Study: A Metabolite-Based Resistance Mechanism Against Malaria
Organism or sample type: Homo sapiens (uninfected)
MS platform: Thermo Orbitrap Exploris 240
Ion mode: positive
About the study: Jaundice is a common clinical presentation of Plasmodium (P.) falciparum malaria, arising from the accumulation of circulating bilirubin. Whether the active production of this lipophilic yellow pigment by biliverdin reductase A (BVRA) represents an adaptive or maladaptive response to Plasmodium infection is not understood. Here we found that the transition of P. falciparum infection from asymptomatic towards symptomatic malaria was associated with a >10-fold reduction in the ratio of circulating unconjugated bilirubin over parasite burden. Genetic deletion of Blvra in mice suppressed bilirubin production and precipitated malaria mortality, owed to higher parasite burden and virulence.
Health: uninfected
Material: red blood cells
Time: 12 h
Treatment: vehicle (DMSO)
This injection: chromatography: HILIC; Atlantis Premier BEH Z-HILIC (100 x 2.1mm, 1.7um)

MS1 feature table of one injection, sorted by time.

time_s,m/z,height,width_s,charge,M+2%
921,251.1848,8.8e4,338,-,-
922,795.9978,1.9e5,6,-,-
922,799.6841,1.6e5,14,-,-
922,894.2888,1.5e5,17,-,-
922,846.4963,1.3e5,17,-,-
922,755.1479,8.8e4,6,-,-
923,723.1440,1.9e5,21,-,-
923,838.2749,1.7e5,16,-,-
923,837.2741,1.5e5,13,-,-
923,805.8433,1.3e5,10,-,-
923,844.9987,1.2e5,17,-,-
923,98.9743,7.8e4,21,-,-
923,754.4481,7.8e4,7,-,-
923,804.5753,7.4e4,6,-,-
924,894.5248,1.9e5,10,-,-
924,890.2923,1.8e5,9,-,-
924,885.7965,1.8e5,19,-,-
924,850.1104,1.6e5,25,-,-
924,843.0545,1.4e5,24,-,-
924,886.2316,1.3e5,16,-,-
924,837.8306,1.1e5,12,-,-
924,888.7629,9.7e4,8,-,-
925,721.3821,4.1e5,8,-,-
925,798.2096,2.6e5,15,-,-
925,794.7352,2.4e5,16,-,-
925,798.7369,1.9e5,15,-,-
925,887.1730,1.9e5,15,-,-
925,798.6317,1.7e5,15,-,-
925,839.1631,1.6e5,7,-,-
925,892.7621,1.6e5,15,-,-
925,794.5766,1.6e5,11,-,-
925,847.1069,1.4e5,18,-,-
925,837.8855,1.4e5,13,-,-
925,895.3487,1.3e5,7,-,-
925,758.5001,1.2e5,12,-,-
925,760.0501,8.5e4,6,-,-
926,837.9414,3.5e5,6,-,-
926,723.3830,2.4e5,17,-,-
926,794.6293,2.3e5,11,-,-
926,896.4670,1.8e5,6,-,-
926,796.6833,1.7e5,6,-,-
926,756.6002,1.5e5,6,-,-
926,801.5237,1.4e5,13,-,-
926,757.9006,1.2e5,9,-,-
926,793.9977,1.1e5,8,-,-
926,794.3668,8.8e4,8,-,-
926,839.3877,2.1e5,14,-,-
926,800.2067,1.8e5,17,-,-
926,894.4662,1.5e5,18,-,-
926,800.3127,1.4e5,6,-,-
926,795.4709,1.3e5,8,-,-
926,723.5250,1.2e5,6,-,-
927,794.8400,4.4e5,6,-,-
927,756.3498,1.8e5,14,-,-
927,805.4233,1.5e5,12,-,-
927,896.7592,1.4e5,17,-,-
927,758.7999,1.3e5,6,-,-
927,795.1565,1.2e5,10,-,-
927,857.8687,1.1e5,8,-,-
927,800.6832,1.0e5,5,-,-
928,125.9859,4.1e5,193,-,-
928,844.5506,2.7e5,17,-,-
928,797.8414,2.3e5,21,-,-
928,882.4644,1.8e5,24,-,-
928,858.3927,1.7e5,6,-,-
928,839.7762,1.5e5,15,-,-
928,838.4415,1.3e5,12,-,-
928,845.8292,1.3e5,10,-,-
928,799.8388,1.3e5,5,-,-
928,758.5510,1.2e5,10,-,-
929,838.9965,2.6e5,8,-,-
929,756.5494,2.5e5,11,-,-
929,800.5252,1.9e5,11,-,-
929,839.8322,1.7e5,6,-,-
929,850.2239,1.6e5,19,-,-
929,889.1140,1.6e5,13,-,-
929,894.5817,1.5e5,15,-,-
929,794.5241,1.3e5,12,-,-
929,802.1538,1.3e5,7,-,-
929,846.2202,1.2e5,6,-,-
929,794.2648,1.1e5,5,-,-
930,797.7353,2.2e5,6,-,-
930,888.4096,1.8e5,9,-,-
930,799.8910,1.4e5,16,-,-
930,837.4408,1.4e5,13,-,-
930,885.4076,1.3e5,28,-,-
930,795.1047,1.2e5,20,-,-
930,802.3150,1.1e5,6,-,-
931,839.6654,1.9e5,30,-,-
931,887.4665,1.7e5,16,1,-
931,896.4688,9.9e4,5,-,-
931,844.9420,9.8e4,10,-,-
931,793.6846,7.8e4,7,-,-
931,352.2450,7.7e4,11,-,-
932,723.4782,2.3e5,26,-,-
932,756.6492,1.7e5,8,-,-
932,893.8776,1.6e5,7,-,-
932,893.7023,1.5e5,10,-,-
932,887.1146,1.1e5,9,-,-
932,287.0802,8.6e4,6,-,-
933,841.8334,5.0e5,5,-,-
933,842.0541,3.0e5,12,-,-
933,794.6815,2.7e5,14,-,-
933,885.5205,2.1e5,13,-,-
933,843.1090,1.9e5,17,-,-
933,888.8212,1.4e5,6,-,-
933,800.4185,1.2e5,5,-,-
934,757.7017,2.8e5,27,-,-
934,721.5253,2.4e5,8,-,-
934,838.6080,2.1e5,19,-,-
934,796.5792,1.9e5,5,-,-
934,846.4940,1.6e5,16,-,-
934,144.9565,1.3e5,53,-,-
934,803.6301,1.3e5,6,-,-
934,843.1637,1.2e5,10,-,-
934,793.8892,1.0e5,10,-,-
934,895.9406,7.8e4,6,-,-
935,846.7182,2.6e5,18,-,-
935,794.8937,2.5e5,22,-,-
935,797.7892,2.1e5,11,-,-
935,888.5245,2.1e5,6,-,-
935,795.3677,2.0e5,9,-,-
935,896.4064,1.9e5,14,-,-
935,846.6626,1.6e5,34,-,-
935,756.4496,1.6e5,5,-,-
935,759.0997,1.5e5,24,-,-
935,850.0546,1.3e5,11,-,-
936,796.3670,5.8e5,4,-,-
936,721.4780,2.3e5,11,-,-
936,844.7195,2.0e5,9,-,-
936,892.2925,2.0e5,6,-,-
936,802.2086,2.0e5,14,-,-
936,844.1117,1.8e5,9,-,-
936,802.1002,1.4e5,9,-,-
936,805.4757,1.3e5,15,-,-
936,889.3507,1.1e5,7,-,-
937,896.7607,2.7e5,10,-,-
937,850.3355,2.2e5,10,-,-
937,840.0539,1.9e5,12,-,-
937,755.0497,1.8e5,11,-,-
937,858.3924,1.3e5,5,-,-
937,837.1642,1.3e5,11,-,-
937,882.4083,2.5e5,6,-,-
937,893.5875,2.1e5,12,-,-
937,759.7515,2.0e5,8,-,-
937,893.8188,1.9e5,18,-,-
937,882.2401,1.4e5,6,-,-
938,896.5848,2.8e5,18,-,-
938,800.1022,2.5e5,26,-,-
938,802.3127,2.3e5,9,-,-
938,795.2626,2.3e5,10,-,-
938,839.1082,2.2e5,8,-,-
938,839.2780,2.2e5,10,-,-
938,798.7361,1.9e5,7,-,-
938,798.8925,1.3e5,40,-,-
939,793.9975,3.6e5,9,-,-
939,850.2791,2.4e5,28,-,-
939,882.5199,2.3e5,24,-,-
939,882.3529,1.8e5,6,-,-
939,802.2594,1.8e5,9,-,-
939,796.6839,1.7e5,7,-,-
939,845.2187,9.3e4,6,-,-
940,759.1501,3.7e5,7,1,-
940,796.5254,3.1e5,7,-,-
940,844.6643,3.0e5,8,-,-
940,798.5778,2.7e5,9,-,-
940,885.6862,2.3e5,8,-,-
940,850.4464,2.1e5,16,-,-
940,805.6861,2.0e5,37,-,-
940,893.9354,2.0e5,18,-,-
940,800.6298,1.6e5,7,-,-
940,688.5470,1.5e5,12,-,-
940,839.3317,1.5e5,23,-,-
940,61.0395,8.5e4,8,-,-
941,721.2873,5.3e5,6,-,-
941,796.2102,5.1e5,22,-,-
941,842.9437,3.0e5,19,-,-
941,795.9984,2.0e5,15,-,-
941,797.7365,1.8e5,6,-,-
941,845.8296,1.5e5,9,-,-
941,795.5774,1.3e5,7,-,-
941,846.9988,1.3e5,7,-,-
941,794.2620,1.2e5,11,-,-
942,688.4557,2.1e5,22,-,-
942,799.9962,2.0e5,22,-,-
942,889.5863,1.8e5,13,-,-
943,796.0514,2.6e5,14,-,-
943,843.0536,2.6e5,6,-,-
943,798.0522,2.1e5,33,-,-
943,794.4730,1.9e5,7,-,-
943,896.3494,1.8e5,13,-,-
943,795.6831,1.7e5,19,-,-
943,836.3840,1.7e5,7,-,-
944,841.9990,3.4e5,29,1,-
944,894.1125,3.3e5,19,-,-
944,794.2079,2.5e5,14,-,-
944,758.7506,2.4e5,7,-,-
944,838.6081,2.2e5,4,-,-
944,892.5857,1.9e5,6,-,-
944,688.4100,1.2e5,8,-,-
945,891.2949,4.0e5,18,-,-
945,759.6517,3.9e5,42,-,-
945,889.9989,3.7e5,14,-,-
945,794.5765,3.6e5,16,-,-
945,723.2401,3.4e5,7,-,-
945,796.1036,3.3e5,16,-,-
945,758.1512,3.0e5,7,-,-
945,890.1166,2.6e5,20,-,-
945,896.5243,2.6e5,31,-,-
945,802.4711,2.3e5,11,-,-
945,846.9408,1.8e5,7,-,-
945,797.6819,1.4e5,13,-,-
946,843.3876,5.2e5,31,3,-
946,889.9401,4.3e5,9,-,-
946,888.0569,3.3e5,16,-,-
946,796.4735,3.3e5,26,-,-
946,799.7369,2.9e5,15,-,-
946,723.3349,2.6e5,32,-,-
946,798.6839,2.5e5,32,-,-
946,837.1635,2.5e5,8,-,-
946,805.7924,2.2e5,21,-,-
946,651.1051,1.2e5,10,-,-
947,893.1162,5.8e5,17,-,-
947,723.2859,5.0e5,7,-,-
947,889.8218,4.6e5,16,-,-
947,887.3484,3.9e5,6,-,-
947,779.3350,3.8e5,10,-,-
947,838.5533,3.8e5,19,3,-
947,887.8783,3.4e5,6,-,-
947,890.2336,3.4e5,10,-,-
947,800.4191,3.1e5,24,-,-
947,885.5761,3.0e5,14,-,-
947,890.2927,3.0e5,16,-,-
947,758.8012,2.0e5,7,-,-
948,756.5497,5.6e5,6,-,-
948,798.3684,5.5e5,6,-,-
948,857.4679,5.1e5,23,-,-
948,779.6083,4.5e5,23,-,-
948,857.2676,4.5e5,21,-,-
948,798.4203,4.0e5,17,-,-
948,799.7890,4.0e5,11,-,-
948,688.5473,3.8e5,5,-,-
948,893.4701,3.7e5,17,1,-
948,837.0519,3.6e5,12,-,-
948,887.9374,3.5e5,18,-,-
948,721.4780,3.2e5,20,-,-
948,805.8442,3.0e5,15,-,-
948,885.4644,2.9e5,11,-,-
948,723.3827,2.9e5,9,-,-
948,886.4668,2.8e5,7,-,-
948,887.5838,2.8e5,8,-,-
948,840.7773,2.8e5,12,-,-
948,882.3535,2.7e5,11,-,-
948,839.1638,2.3e5,19,3,-
948,98.9810,2.0e5,20,-,-
948,845.7195,1.9e5,7,-,-
948,98.9613,1.7e5,19,-,-
948,666.0697,1.6e5,10,-,-
948,892.7620,1.4e5,19,-,-
949,797.7895,5.1e5,7,-,-
949,503.3180,5.1e5,7,-,-
949,798.9991,5.0e5,29,-,-
949,797.6318,4.7e5,3,-,-
949,805.6357,4.7e5,9,-,-
949,890.3520,4.0e5,11,-,-
949,779.4263,4.0e5,15,-,-
949,798.5796,3.9e5,7,-,-
949,889.5280,3.7e5,11,-,-
949,887.2320,3.5e5,19,-,-
949,840.1653,3.3e5,11,3,-
949,170.1172,3.1e5,38,-,-
949,896.6443,3.1e5,10,-,-
949,68.2406,3.0e5,8,-,-
949,894.2305,3.0e5,24,-,-
949,890.0571,2.9e5,31,-,-
949,885.3487,2.8e5,6,3,-
949,779.8818,2.6e5,23,-,-
949,882.7419,2.6e5,6,-,-
949,93.4944,2.6e5,70,-,-
949,887.2899,2.5e5,15,-,-
949,836.3342,2.4e5,7,-,-
949,308.0905,2.4e5,7,-,-
949,890.1760,2.3e5,27,-,-
949,93.4697,2.2e5,69,-,-
949,837.7734,1.7e5,7,-,-
949,757.7520,1.6e5,18,-,-
949,98.9548,1.5e5,7,-,-
949,669.0778,1.3e5,12,-,-
950,850.2249,4.9e5,10,-,-
950,796.4199,4.7e5,7,-,-
950,794.1562,4.2e5,11,-,-
950,837.9978,4.0e5,9,3,-
950,888.1746,3.9e5,17,-,-
950,839.8885,3.8e5,11,3,-
950,857.1678,3.7e5,9,2,-
950,795.1039,3.7e5,7,-,-
950,754.4462,3.3e5,8,-,-
950,779.7906,3.0e5,23,-,-
950,896.2903,2.8e5,19,-,-
950,795.4728,2.5e5,25,-,-
950,93.4759,2.4e5,114,-,-
950,98.9744,2.2e5,15,-,-
950,802.5267,2.0e5,9,-,-
950,88.5738,1.9e5,69,-,-
950,882.2983,1.8e5,7,-,-
950,88.5679,1.8e5,76,-,-
950,792.8909,1.6e5,7,-,-
950,98.9875,1.4e5,21,-,-
950,796.3152,5.8e5,7,-,-
950,779.6996,4.8e5,10,-,-
950,857.7693,4.4e5,7,-,-
950,885.5218,3.9e5,19,-,-
950,800.3662,3.9e5,13,-,-
950,721.0960,3.9e5,5,3,-
950,889.6458,3.5e5,16,-,-
950,892.2339,3.2e5,20,-,-
950,795.0514,2.9e5,11,-,-
950,93.4821,2.7e5,111,-,-
950,885.7964,2.6e5,9,-,-
950,839.6090,2.6e5,16,-,-
950,844.1098,2.5e5,28,-,-
950,896.7030,2.5e5,7,-,-
950,93.4883,2.5e5,66,-,-
950,188.1277,2.4e5,87,-,-
950,888.4668,2.3e5,8,-,-
950,93.4636,2.1e5,60,-,-
950,765.3536,1.7e5,8,-,-
950,93.5006,1.7e5,65,-,-
950,651.1140,1.7e5,16,-,-
950,632.1315,1.5e5,7,-,-
950,88.5503,1.3e5,19,-,-
950,93.4574,1.2e5,9,-,-
951,721.3351,5.8e5,7,-,-
951,340.0803,4.8e5,6,-,-
951,723.1919,4.7e5,8,-,-
951,892.1753,4.6e5,6,-,-
951,889.8803,4.6e5,21,-,-
951,893.5295,4.5e5,13,-,-
951,892.9397,4.1e5,9,-,-
951,794.6300,3.9e5,13,-,-
951,888.9971,3.8e5,11,-,-
951,798.9464,3.7e5,12,-,-
951,841.8888,3.5e5,9,2,-
951,723.4307,3.4e5,15,-,-
951,882.4649,3.2e5,13,-,-
951,850.5026,3.2e5,26,-,-
951,795.9998,3.1e5,7,-,-
951,888.7609,3.0e5,8,-,-
951,885.7422,2.9e5,16,-,-
951,889.0564,2.9e5,20,-,-
951,857.0672,2.6e5,10,-,-
951,893.5881,2.6e5,5,-,-
951,896.8218,2.6e5,15,-,-
951,636.1437,2.5e5,18,-,-
951,839.8321,2.5e5,6,-,-
951,670.0756,2.3e5,19,-,-
951,98.9679,1.9e5,20,-,-
951,756.3488,1.7e5,15,-,-
952,795.9479,4.4e5,6,-,-
952,799.0522,4.1e5,12,-,-
952,850.3922,3.7e5,16,-,-
952,887.5263,3.1e5,7,-,-
952,843.1650,2.8e5,12,-,-
952,805.5294,2.4e5,18,-,-
952,898.7015,1.8e5,6,-,-
952,839.3334,1.7e5,10,3,-
952,850.1129,1.3e5,9,-,-
953,892.9978,5.8e5,9,1,-
953,893.3524,5.8e5,14,-,-
953,838.1080,4.7e5,9,-,-
953,757.0010,4.1e5,13,-,-
953,843.0551,3.8e5,9,-,-
953,891.5849,3.6e5,19,-,-
953,846.6636,3.6e5,7,-,-
953,844.8856,3.1e5,5,-,-
953,796.5262,2.6e5,19,-,-
953,885.8532,2.2e5,26,-,-
953,888.9382,2.2e5,38,-,-
953,896.7623,2.2e5,11,-,-
953,796.6835,2.1e5,19,-,-
953,886.4654,1.6e5,6,-,-
953,268.1035,1.2e5,47,-,-
954,759.5515,5.1e5,65,-,-
954,840.7213,4.2e5,14,-,-
954,844.7186,3.6e5,12,-,-
954,887.9973,3.5e5,10,-,-
954,840.8311,3.3e5,9,-,-
954,896.4082,2.2e5,8,-,-
954,858.2247,2.1e5,11,-,-
954,797.7370,2.0e5,14,-,-
954,843.0000,1.9e5,8,-,-
954,100.1118,1.2e5,14,-,-
955,891.3535,4.7e5,17,1,-
955,838.1634,4.4e5,19,-,-
955,723.3354,3.9e5,6,-,-
955,838.0521,3.5e5,7,3,-
955,838.2755,3.4e5,11,-,-
955,838.4995,3.3e5,5,-,-
955,800.4736,2.8e5,11,-,-
955,797.6850,2.6e5,7,1,-
